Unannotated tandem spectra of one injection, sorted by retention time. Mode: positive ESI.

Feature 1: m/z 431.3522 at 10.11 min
[43.059:211],[73.049:138],[93.073:104],[123.115:268],[151.073:757],[161.056:68],[165.049:310],[167.066:999],[167.075:277],[189.096:147],[193.085:186],[207.101:232]

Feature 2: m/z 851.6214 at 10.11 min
[73.050:54],[107.089:47],[116.968:74],[149.047:56],[195.038:859],[223.065:103],[267.005:187],[281.051:269],[282.051:96],[297.076:158],[341.013:211],[342.020:106],[355.071:937],[356.068:324],[357.074:507],[371.106:440],[372.097:242],[373.104:310],[386.356:68],[387.342:68],[401.358:228],[429.099:285],[430.076:48],[430.093:95],[431.087:71],[445.126:73],[446.127:97],[447.125:170],[591.588:56],[639.584:304],[657.581:147],[686.605:210],[701.630:213],[817.219:197],[833.584:99],[851.613:999]

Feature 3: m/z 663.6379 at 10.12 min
[100.113:47],[364.353:132],[381.383:460],[645.625:999],[663.631:475]

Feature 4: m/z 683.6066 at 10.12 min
[105.070:39],[117.071:24],[131.086:39],[145.101:22],[355.300:92],[367.298:37],[381.385:39],[382.385:57],[383.388:46],[384.325:618],[401.351:447],[620.613:119],[638.628:92],[647.633:223],[665.594:999],[683.605:154]

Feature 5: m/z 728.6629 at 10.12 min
[105.070:24],[117.072:26],[145.104:26],[187.149:24],[195.037:35],[285.231:38],[355.299:134],[367.305:24],[382.388:30],[384.323:585],[386.354:44],[401.353:283],[421.350:21],[620.589:25],[647.601:25],[647.636:61],[665.592:999],[666.594:39],[683.601:293],[683.648:68],[710.635:20],[711.508:93],[728.655:165]

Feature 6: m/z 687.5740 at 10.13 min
[105.070:82],[187.147:62],[203.182:65],[262.265:74],[263.255:74],[281.057:172],[307.221:139],[333.320:62],[347.333:64],[357.056:108],[359.326:151],[384.322:157],[385.326:67],[386.336:359],[387.337:526],[388.342:146],[401.354:91],[403.367:286],[404.372:343],[431.098:213],[432.062:71],[507.461:154],[579.506:385],[597.523:999],[615.530:608],[633.550:229],[651.548:262],[651.579:364],[669.506:89],[669.537:118],[669.599:838],[669.622:396],[669.647:118],[670.602:236],[670.639:367],[687.572:268]

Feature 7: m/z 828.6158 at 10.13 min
[121.103:9],[123.077:10],[125.098:33],[149.096:22],[184.071:12],[233.156:13],[235.159:13],[251.197:14],[265.187:18],[293.213:15],[301.220:11],[317.220:12],[319.229:46],[359.254:20],[375.284:13],[407.281:35],[407.309:22],[425.302:27],[443.308:86],[461.324:468],[479.330:17],[601.445:16],[648.586:11],[666.576:11],[687.484:23],[687.622:45],[687.653:48],[725.552:41],[743.548:123],[761.512:30],[761.557:107],[761.577:27],[779.561:12],[793.604:30],[810.651:18],[828.616:999]

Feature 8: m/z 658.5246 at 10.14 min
[105.071:53],[356.304:27],[358.311:160],[358.327:39],[359.312:294],[375.332:47],[376.340:105],[384.324:102],[385.329:197],[401.355:72],[402.327:21],[402.353:158],[497.384:80],[640.584:999],[641.606:35]

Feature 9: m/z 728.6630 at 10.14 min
[355.298:74],[367.302:28],[384.324:533],[401.351:346],[403.356:27],[647.613:39],[647.651:34],[665.593:999],[666.586:22],[675.557:30],[683.599:358],[683.664:38],[684.555:30],[705.587:311],[705.642:28],[728.659:108]

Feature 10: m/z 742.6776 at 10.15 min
[105.071:27],[131.085:30],[161.131:26],[355.302:50],[367.295:34],[384.322:459],[401.348:289],[411.357:36],[637.624:22],[647.615:45],[647.652:116],[665.553:69],[665.594:999],[665.654:66],[683.612:393],[683.665:77],[706.623:23],[724.507:40],[724.567:71],[724.640:71],[725.573:47],[742.687:191]

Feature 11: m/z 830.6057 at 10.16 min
[102.126:21],[125.092:23],[184.073:167],[241.215:999],[257.191:66],[330.166:56],[395.365:61],[426.305:85],[427.307:749],[461.337:242],[462.334:154],[463.340:44],[613.376:114],[613.402:178],[650.592:52],[665.598:79],[694.576:108],[745.531:84],[745.548:28],[763.560:170],[812.611:29],[813.578:234],[813.642:88],[830.613:927]

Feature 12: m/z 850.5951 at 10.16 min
[80.054:14],[97.103:15],[163.071:39],[281.061:51],[341.018:56],[355.059:208],[356.077:86],[371.109:44],[397.344:46],[429.100:126],[430.083:16],[443.290:48],[573.473:73],[573.496:18],[590.576:37],[765.509:21],[779.562:85],[779.617:42],[797.525:21],[797.544:43],[815.567:152],[815.618:141],[832.598:22],[832.729:22],[833.542:22],[833.565:66],[833.600:198],[833.648:88],[850.607:999]

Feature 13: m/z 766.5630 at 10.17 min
[102.126:27],[109.099:42],[193.193:38],[389.417:107],[405.413:109],[423.360:28],[425.438:84],[551.474:159],[569.475:999],[570.486:97],[645.607:34],[645.635:103],[707.574:54],[722.617:36],[723.586:688],[723.600:419],[748.479:74],[766.563:616]

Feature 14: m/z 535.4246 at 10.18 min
[69.070:26],[94.067:159],[109.101:22],[248.200:637],[250.250:41],[255.147:66],[281.044:130],[281.057:138],[290.247:616],[299.067:36],[332.292:999],[339.241:114],[353.139:39],[381.293:40],[503.108:92],[535.432:535]

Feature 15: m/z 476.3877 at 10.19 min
[77.043:44],[80.051:999],[85.102:23],[95.087:30],[97.102:34],[121.065:260],[123.114:69],[135.081:29],[147.080:30],[149.018:23],[149.096:46],[161.092:24],[175.116:33],[179.183:25],[257.198:20],[275.285:83],[397.345:366]

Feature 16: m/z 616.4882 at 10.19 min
[133.086:21],[327.280:59],[411.357:999],[563.509:154],[580.491:29],[616.493:111]

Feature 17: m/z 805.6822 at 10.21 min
[81.068:21],[83.086:123],[85.104:24],[109.103:20],[121.063:206],[123.119:27],[135.084:64],[135.115:28],[147.079:36],[161.100:31],[165.162:33],[173.089:26],[175.102:39],[179.178:52],[191.178:32],[201.126:28],[207.210:23],[217.159:29],[229.158:30],[243.171:20],[257.192:31],[263.272:42],[269.189:40],[271.203:32],[275.270:84],[313.260:52],[327.262:35],[397.346:999],[409.191:43],[409.346:895],[409.865:21],[787.595:37]

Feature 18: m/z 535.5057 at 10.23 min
[60.085:43],[73.049:32],[83.082:51],[95.086:36],[97.100:55],[109.102:39],[147.069:294],[149.045:91],[248.202:570],[248.987:118],[265.024:241],[281.055:999],[290.236:159],[290.250:556],[326.969:388],[332.295:712],[341.027:69],[415.030:304],[415.053:171],[503.098:42],[503.114:84],[517.457:127]

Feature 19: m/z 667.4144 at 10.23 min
[90.977:64],[384.321:52],[384.406:26],[385.339:44],[386.340:105],[402.362:27],[403.360:71],[599.419:999],[621.390:121],[621.412:138],[649.601:57],[649.625:45],[649.647:108],[649.681:51],[650.516:45]

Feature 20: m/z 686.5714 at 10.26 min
[105.071:47],[165.089:67],[355.304:24],[384.322:156],[385.242:41],[385.333:264],[386.339:565],[386.377:51],[387.341:358],[401.357:189],[402.365:105],[403.368:249],[404.365:50],[404.379:84],[427.358:70],[429.368:52],[609.465:103],[609.491:62],[651.563:32],[668.479:33],[668.589:233],[668.616:999],[669.604:66],[669.621:131],[669.645:76],[686.571:336]

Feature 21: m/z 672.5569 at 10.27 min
[105.070:65],[106.072:39],[165.092:188],[181.127:34],[239.173:49],[264.273:73],[282.274:150],[294.245:44],[309.281:45],[372.319:123],[372.338:98],[373.327:314],[384.333:87],[385.312:38],[385.329:237],[389.353:183],[390.363:139],[399.321:51],[401.352:77],[402.354:77],[404.378:64],[427.347:59],[427.373:53],[429.366:93],[577.537:46],[600.538:47],[600.559:47],[609.482:347],[609.527:126],[636.560:48],[636.590:209],[637.490:81],[654.545:57],[654.572:385],[654.604:999],[655.488:74]

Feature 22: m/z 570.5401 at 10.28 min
[55.057:143],[57.035:117],[71.088:33],[79.051:34],[81.071:296],[83.083:421],[85.095:178],[91.054:147],[95.087:452],[96.089:114],[97.097:324],[101.056:155],[105.070:79],[107.048:160],[108.092:161],[109.098:81],[109.105:323],[111.110:122],[121.105:43],[123.114:214],[125.129:130],[133.067:443],[147.118:47],[151.145:190],[159.087:49],[163.069:197],[169.159:50],[181.084:208],[193.088:107],[221.230:230],[227.198:116],[239.253:239],[535.485:89],[552.463:999],[552.486:908]

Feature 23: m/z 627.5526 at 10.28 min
[83.085:60],[93.063:64],[95.086:22],[97.104:163],[111.115:23],[112.119:47],[149.138:54],[161.129:56],[165.093:354],[217.196:65],[314.274:78],[336.256:40],[555.512:624],[555.539:104],[573.510:999],[574.493:159],[574.513:79],[591.526:268],[592.463:349],[592.506:242],[609.506:490],[609.556:326],[627.555:304]

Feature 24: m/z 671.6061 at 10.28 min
[105.070:36],[282.280:48],[283.276:32],[326.321:24],[355.302:25],[367.294:21],[372.325:256],[384.326:140],[386.339:56],[387.345:37],[389.356:162],[389.383:21],[401.350:83],[401.362:70],[581.516:26],[635.573:61],[653.587:999],[653.650:56],[654.571:28],[654.585:35],[671.604:125]

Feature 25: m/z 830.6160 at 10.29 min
[93.074:28],[125.098:128],[153.131:106],[384.331:168],[385.328:728],[402.353:172],[427.306:59],[625.534:215],[665.582:222],[667.615:999],[748.561:78],[748.606:235],[771.485:159],[798.579:324],[812.602:245],[813.574:163],[830.620:413]

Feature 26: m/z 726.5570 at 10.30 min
[100.112:67],[119.087:55],[121.103:25],[137.131:32],[274.257:46],[275.230:31],[276.270:73],[364.366:83],[381.387:331],[435.297:29],[528.484:74],[537.474:32],[546.485:178],[564.504:44],[600.413:68],[645.624:987],[663.529:60],[663.623:178],[663.642:200],[663.669:71],[681.648:999],[691.569:97],[708.546:86],[708.614:172],[709.601:25]

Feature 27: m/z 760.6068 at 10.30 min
[381.377:23],[384.324:243],[401.348:267],[498.371:25],[598.509:44],[645.624:52],[665.593:999],[683.602:141],[683.626:47],[701.614:590],[726.595:28],[726.658:25],[760.600:336]

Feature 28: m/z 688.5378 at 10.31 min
[95.087:46],[105.071:42],[144.064:63],[264.274:38],[346.262:33],[352.287:22],[358.308:33],[372.330:254],[384.321:274],[386.340:23],[387.329:46],[387.351:52],[388.345:46],[389.349:190],[393.343:46],[394.304:23],[395.351:82],[401.355:163],[403.358:47],[403.387:24],[412.292:59],[448.315:37],[508.470:145],[526.495:107],[607.425:43],[607.486:29],[653.457:90],[653.582:999],[657.583:45],[670.524:340],[671.598:286],[671.630:151],[688.529:54]

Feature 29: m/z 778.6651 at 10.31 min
[105.073:243],[107.084:97],[109.100:297],[117.069:103],[119.085:155],[121.104:209],[127.111:214],[135.120:193],[149.132:174],[153.123:235],[173.135:125],[181.097:128],[247.164:75],[276.258:236],[295.231:733],[368.375:364],[386.337:186],[386.354:186],[395.370:471],[567.503:113],[616.585:235],[667.603:367],[693.588:999],[743.585:388],[743.628:517],[744.516:517]

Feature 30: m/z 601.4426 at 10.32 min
[81.070:14],[83.088:7],[101.061:16],[147.065:58],[241.180:50],[281.045:40],[299.067:14],[309.235:14],[326.958:43],[328.258:29],[412.352:32],[541.463:56],[548.498:37],[566.470:209],[583.476:19],[583.515:145],[601.442:999]

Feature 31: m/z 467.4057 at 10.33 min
[80.047:627],[203.067:999],[304.263:306]

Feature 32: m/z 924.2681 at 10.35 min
[73.048:29],[147.064:34],[207.032:30],[221.087:40],[223.064:61],[266.999:97],[281.050:216],[297.080:53],[341.018:345],[355.069:999],[359.033:23],[371.099:723],[415.037:27],[429.089:635],[445.117:412],[503.114:83],[519.136:58],[871.619:21],[889.228:205],[889.593:37],[924.266:890]

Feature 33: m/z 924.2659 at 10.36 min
[73.049:42],[147.066:51],[207.035:50],[221.079:51],[223.063:97],[266.996:122],[281.051:298],[297.090:82],[341.013:395],[342.012:24],[355.069:999],[371.100:878],[411.356:53],[415.026:85],[429.087:840],[430.094:57],[445.117:442],[463.123:33],[503.102:170],[519.139:49],[593.165:21],[651.141:44],[667.173:45],[889.230:267],[890.257:39],[924.272:677]

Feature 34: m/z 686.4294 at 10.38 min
[80.050:375],[105.069:51],[368.303:45],[384.325:102],[385.336:166],[386.339:347],[387.342:232],[401.352:56],[402.357:94],[403.368:126],[404.373:104],[495.270:106],[551.322:109],[607.383:161],[607.411:35],[629.353:26],[633.506:31],[650.568:24],[651.501:21],[651.553:31],[668.614:999],[669.623:197],[686.426:144]

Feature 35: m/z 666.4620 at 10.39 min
[60.082:42],[100.113:41],[106.073:20],[365.368:21],[366.375:21],[381.386:101],[382.389:112],[383.118:35],[383.384:26],[383.403:104],[384.318:32],[384.402:127],[385.328:206],[401.358:55],[402.355:84],[439.210:130],[451.334:23],[495.271:316],[551.319:158],[551.339:111],[607.389:360],[613.454:22],[631.446:22],[648.647:999],[666.458:434]

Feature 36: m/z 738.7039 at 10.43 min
[81.070:22],[145.106:136],[303.238:112],[439.289:135],[549.478:75],[647.641:82],[677.690:543],[677.720:84],[688.651:85],[703.532:128],[703.625:192],[703.669:999],[703.700:192],[703.729:85],[720.634:86],[720.693:43],[738.704:394]

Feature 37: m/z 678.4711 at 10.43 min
[89.060:181],[100.114:192],[109.099:67],[209.110:92],[250.248:202],[291.238:327],[397.358:127],[642.561:324],[643.580:487],[660.597:164],[661.417:164],[678.480:999]

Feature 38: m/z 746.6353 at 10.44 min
[105.072:26],[355.297:44],[367.302:22],[384.326:499],[384.353:28],[385.329:74],[386.343:210],[387.340:113],[388.348:91],[401.352:339],[402.355:46],[403.373:61],[404.371:80],[405.361:23],[405.389:23],[665.599:999],[667.572:24],[667.632:34],[668.582:22],[668.625:171],[669.617:594],[683.595:91],[683.622:74],[686.623:27],[687.609:40],[687.631:210],[687.667:37],[693.612:65],[701.617:522],[710.614:25],[729.606:36],[729.655:33]

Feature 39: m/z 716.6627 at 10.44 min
[117.069:20],[250.248:65],[280.263:48],[298.271:22],[314.257:22],[355.302:72],[358.314:36],[384.327:272],[386.338:455],[395.378:28],[401.348:234],[403.370:137],[536.493:81],[536.519:47],[554.505:193],[554.541:41],[639.582:80],[657.611:33],[663.586:112],[667.605:999],[669.623:49],[681.573:33],[685.615:310],[685.669:37],[698.620:122],[698.638:59],[716.657:80]

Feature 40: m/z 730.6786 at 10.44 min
[105.071:25],[355.298:36],[384.326:220],[386.341:331],[401.350:177],[403.368:176],[667.610:999],[668.616:31],[685.621:335],[730.675:141]

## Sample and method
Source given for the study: unidentified soil organisms
Mass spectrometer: TripleTOF 5600
Sample: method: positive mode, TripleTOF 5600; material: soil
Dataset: Nitrogen deposition soil samples
MassIVE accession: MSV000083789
